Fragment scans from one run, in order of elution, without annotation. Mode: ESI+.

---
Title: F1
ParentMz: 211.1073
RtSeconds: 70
productMz: [211.1094,86.0590,114.0527,120.0812,121.0633,127.0957,118.0655,119.0526,98.0584,87.0685,125.0697,116.0604,188.9318,111.0812,136.0658,146.0701,170.9149,185.0699]
relInt: [100,16,16,15,15,15,15,13,12,11,10,9,9,9,9,9,9,9]

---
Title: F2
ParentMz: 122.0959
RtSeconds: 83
productMz: [105.0707,103.0538,79.0534,77.0372,106.0742,95.0464,92.0489,105.0444,120.0789,91.0542,99.9462,80.0570,106.0270,90.9477,104.0569,78.0412,96.0495]
relInt: [100,77,28,27,12,12,11,10,9,8,7,5,5,4,4,4,3]

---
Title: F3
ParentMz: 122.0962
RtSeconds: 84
productMz: [105.0700,79.0537,103.0530,77.0387,95.0500,91.0537,105.0459,96.0412,106.0415,78.0374,80.0582,102.0467,96.9965,80.9439,120.0741]
relInt: [100,74,67,40,16,16,15,7,5,5,5,4,4,4,3]

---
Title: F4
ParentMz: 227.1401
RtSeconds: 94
productMz: [180.1130,152.1192,198.1231,181.1189,155.1190,118.9417,85.0404,116.9521,133.0304,121.0171,169.1029,170.0275,153.1202,199.1247,104.9998,207.0935,166.0301,86.0969]
relInt: [100,68,17,13,9,8,8,7,7,6,5,5,5,5,5,5,5,5]

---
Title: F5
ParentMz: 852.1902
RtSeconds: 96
productMz: [231.1711,86.0986,622.0254,229.1539,232.1720,279.1434,230.1560,661.5842,118.0899,707.1242,496.1669,644.0215,715.6724,230.0552,382.0487,690.8306,185.1585,231.0461]
relInt: [100,41,32,30,22,11,10,8,8,7,7,7,7,6,6,6,6,6]

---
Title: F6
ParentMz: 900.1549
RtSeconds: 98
productMz: [279.1328,116.0701,136.0771,280.1384,137.0789,147.0508,727.6363,226.1251,463.6767,719.1466,506.2602,590.1564,467.4275,727.0703,675.2495,290.1486,677.0375,132.0590]
relInt: [100,26,20,15,7,5,5,5,5,4,4,4,4,4,4,4,4,4]

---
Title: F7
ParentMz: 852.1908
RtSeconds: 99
productMz: [231.1700,229.1572,622.0324,86.0955,230.1617,383.0721,279.1322,136.0627,666.2352,482.5350,494.4672,410.0348,526.9984,595.9937,315.1073,258.1648,552.4772,337.9790]
relInt: [100,93,53,33,20,11,10,9,8,7,7,7,7,7,7,6,6,6]

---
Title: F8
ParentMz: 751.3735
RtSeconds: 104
productMz: [751.3749,301.1848,244.1691,266.1482,718.8847,529.8013,263.0878,513.0984,696.0935,623.2486,129.0639,280.1067,527.0743,525.2702,526.3007,257.1072,508.2177,265.1013]
relInt: [100,33,17,12,11,10,10,10,10,9,9,9,9,9,9,8,8,8]

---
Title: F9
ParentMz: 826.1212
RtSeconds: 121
productMz: [622.0276,188.0709,623.0319,205.0992,146.0594,189.0740,206.0994,132.0795,227.0781,624.0380,555.9886,625.0400,622.4949,540.0001,159.1022,160.0941,391.9844,303.1476]
relInt: [100,37,15,11,3,3,2,2,1,1,1,1,1,1,1,1,1,1]

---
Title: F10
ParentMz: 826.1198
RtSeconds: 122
productMz: [622.0291,188.0711,623.0356,205.0977,146.0607,189.0750,624.0395,206.1028,190.0801,540.0076,405.1605,622.6193,493.7391,358.9434]
relInt: [100,34,18,15,6,4,4,3,2,2,1,1,1,1]

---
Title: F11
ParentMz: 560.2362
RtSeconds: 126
productMz: [188.0716,558.2895,205.0967,116.0693,242.1127,117.0730,301.8646,181.1088,288.0695,121.0723,558.2356,223.1402,430.2409,184.0698,259.0770,421.8528,280.8170,345.1748]
relInt: [100,25,19,18,13,12,12,11,11,10,9,9,8,8,8,8,8,8]

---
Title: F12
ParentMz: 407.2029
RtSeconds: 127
productMz: [188.0718,244.1169,205.0987,146.0605,199.1056,234.1179,150.0927,144.0797,283.1875,174.0318,168.8484,111.0907,154.0334,213.1278,152.1060,137.0990,325.1777,214.0603]
relInt: [100,51,46,26,24,17,17,16,16,14,13,13,12,12,12,12,12,11]

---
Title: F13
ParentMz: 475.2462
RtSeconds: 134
productMz: [266.1124,86.0598,140.0813,383.2099,382.7100,168.0766,255.1456,110.0706,466.2394,127.0865,334.1790,229.1573,396.1864,186.0871,142.0490,229.1199,86.0971,143.0802]
relInt: [100,87,74,72,69,66,58,56,56,56,55,54,54,52,52,48,46,45]

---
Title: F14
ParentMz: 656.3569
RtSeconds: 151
productMz: [543.2578,530.2592,292.1291,582.3401,544.2569,136.0756,181.0957,531.2654,421.1707,415.1942,446.2753,515.2616,258.1104,427.2552,396.1907,656.3573,226.1202,583.3393]
relInt: [100,65,52,35,30,27,22,22,21,20,17,17,17,16,16,15,15,15]

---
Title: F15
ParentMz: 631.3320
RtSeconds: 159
productMz: [422.2036,365.1855,337.1864,394.2100,423.2070,266.1135,535.2863,364.1953,329.1913,171.0768,169.1371,444.2228,129.1060,254.1498,364.6910,399.1832,612.0970,395.2164]
relInt: [100,49,49,23,18,17,12,11,9,9,8,7,6,6,5,5,5,5]

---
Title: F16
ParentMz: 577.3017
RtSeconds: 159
productMz: [577.3045,182.0245,458.2694,86.0976,215.1051,198.1290,457.2585,306.0593,116.0715,528.7747,574.2735,273.1216,399.2060,157.0631,156.0820,350.2104,416.1325,548.2534]
relInt: [100,15,11,10,10,9,9,9,8,7,7,7,7,7,7,7,7,7]

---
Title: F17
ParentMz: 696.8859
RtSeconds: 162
productMz: [169.1327,437.1995,568.3299,212.1042,258.1091,688.3714,696.8816,568.8371,240.0988,197.1278,409.2058,86.0947,195.0762,310.2037,687.8799,263.1382,155.0815,213.1099]
relInt: [100,75,73,72,70,66,62,61,50,43,34,28,27,26,26,26,25,24]

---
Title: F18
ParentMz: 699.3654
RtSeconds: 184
productMz: [699.3638,116.0721,437.2039,644.0020,197.1314,344.1573,383.0368,499.1898,215.1381,89.9940,570.3320,464.6505,697.2438,570.2283,268.0909,404.8484,199.1002,367.2393]
relInt: [100,40,33,25,19,18,18,17,16,15,15,15,14,14,13,13,13,13]

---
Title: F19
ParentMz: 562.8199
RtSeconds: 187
productMz: [245.1145,199.1447,427.2666,486.2670,246.1192,473.2923,349.7159,321.0659,404.9939,171.1573,342.1785,195.1107,258.1200,282.1709,456.2695,185.0596,148.0623,401.1598]
relInt: [100,49,20,18,15,14,13,13,13,13,13,12,12,12,12,11,11,11]

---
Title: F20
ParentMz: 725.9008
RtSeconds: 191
productMz: [245.1142,583.3275,555.3239,624.3609,446.8296,431.0568,606.3723,621.0600,644.3599,614.1661,683.8328,338.1513,498.9255,554.6609,667.2147,562.9714,634.9287,177.0838]
relInt: [100,23,19,18,16,14,14,13,13,11,11,10,10,10,10,10,10,9]

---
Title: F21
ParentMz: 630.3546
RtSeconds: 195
productMz: [229.1539,230.1592,458.1903,187.1082,461.2899,432.8504,127.0922,287.1195,578.0310,622.0293,99.0255,485.4227,503.6582,188.1119,475.1019,136.0784,526.2458,231.1668]
relInt: [100,20,19,17,13,12,11,11,10,10,10,10,9,9,9,8,8,8]

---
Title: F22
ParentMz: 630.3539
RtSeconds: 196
productMz: [229.1547,187.1064,110.0706,230.1562,215.1017,571.2761,183.1503,607.3253,127.0866,251.1559,365.2034,603.3011,461.2940,433.2978,164.0742,571.2192,621.8815,572.2685]
relInt: [100,20,11,10,9,8,7,5,5,5,4,4,3,3,3,3,3,3]

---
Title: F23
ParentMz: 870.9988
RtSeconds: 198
productMz: [870.9954,172.0821,86.0942,169.1342,740.3685,422.7641,793.8948,826.9717,429.2043,738.4069,646.5908,227.0976,395.2698,454.2376,555.0432,619.3483,215.1366,512.7444]
relInt: [100,20,20,19,18,17,16,15,15,15,15,13,13,13,13,13,13,13]

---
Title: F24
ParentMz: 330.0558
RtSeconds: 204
productMz: [311.0832,156.0779,156.0131,108.0416,245.0991,236.0344,151.0361,308.9084,324.2126,312.0839,286.1490,167.9748,177.0618,170.0539,154.0600,231.9974,126.0372,140.0709]
relInt: [100,92,45,30,28,27,26,25,25,24,23,23,22,21,20,20,19,19]

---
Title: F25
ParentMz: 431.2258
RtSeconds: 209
productMz: [431.2269,168.9863,213.1013,225.9977,380.1495,145.0104,302.8869,401.7815,192.8941,325.0855,139.0844,286.8998,301.0215,91.0561,301.1019,143.0041,204.8910,263.1348]
relInt: [100,18,18,17,17,15,15,15,14,14,13,13,13,12,12,12,12,12]

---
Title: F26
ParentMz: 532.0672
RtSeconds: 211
productMz: [182.0271,183.0300,532.0643,94.0645,286.0764,138.0378,95.0573,367.4050,530.0458,393.8383,318.0681,350.9831,341.0413,225.1276,112.0531,184.0201,351.0438,116.0538]
relInt: [100,20,12,10,10,8,7,6,6,6,6,6,6,6,5,5,5,5]

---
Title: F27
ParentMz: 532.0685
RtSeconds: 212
productMz: [182.0283,183.0328,94.0643,532.0645,312.1471,157.8116,317.0373,363.0448,530.0551,468.0798,184.1099,379.1942,411.1771,355.0066,275.0742,286.0742,299.1392,339.1580]
relInt: [100,15,12,12,8,8,7,7,7,7,7,6,6,6,6,6,6,6]

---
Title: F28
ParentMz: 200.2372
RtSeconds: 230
productMz: [200.2396,116.1417,96.9404,89.9390,115.9641,91.0517,128.9497,84.9371,170.8930,87.9427,84.9580,76.9248,136.9303,172.0869,168.9612]
relInt: [100,39,15,12,12,11,11,10,10,9,9,9,7,6,5]

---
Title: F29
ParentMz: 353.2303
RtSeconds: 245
productMz: [353.2281,169.0506,156.0965,213.9101,214.9180,307.1653,191.9928,229.0958,290.9540,235.1434,196.9352,84.9596,182.0272,286.8917,105.0676,296.9338,213.1365,214.8653]
relInt: [100,25,19,17,17,15,15,14,14,14,13,13,13,13,13,13,12,12]

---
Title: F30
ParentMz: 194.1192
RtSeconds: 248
productMz: [135.0443,107.0485,105.0683,136.0453,172.9539,141.9787,84.9569,118.9160,80.9490,146.9040,137.9889,146.9988,151.9067,77.0383,122.0980,139.0880,153.0735,132.9260]
relInt: [100,55,20,15,14,13,11,11,10,10,10,9,9,9,9,8,8,8]

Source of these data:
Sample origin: Treponema denticola
Acquired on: maXis
Sample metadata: method: polar C18 reverse phase, positive ESI, maXis Q-ToF; medium: fecal culture medium with bile salts; strain: Treponema denticola ASLM; time: 72 h anaerobic incubation; material: bacterial culture; extract: methanol
Project: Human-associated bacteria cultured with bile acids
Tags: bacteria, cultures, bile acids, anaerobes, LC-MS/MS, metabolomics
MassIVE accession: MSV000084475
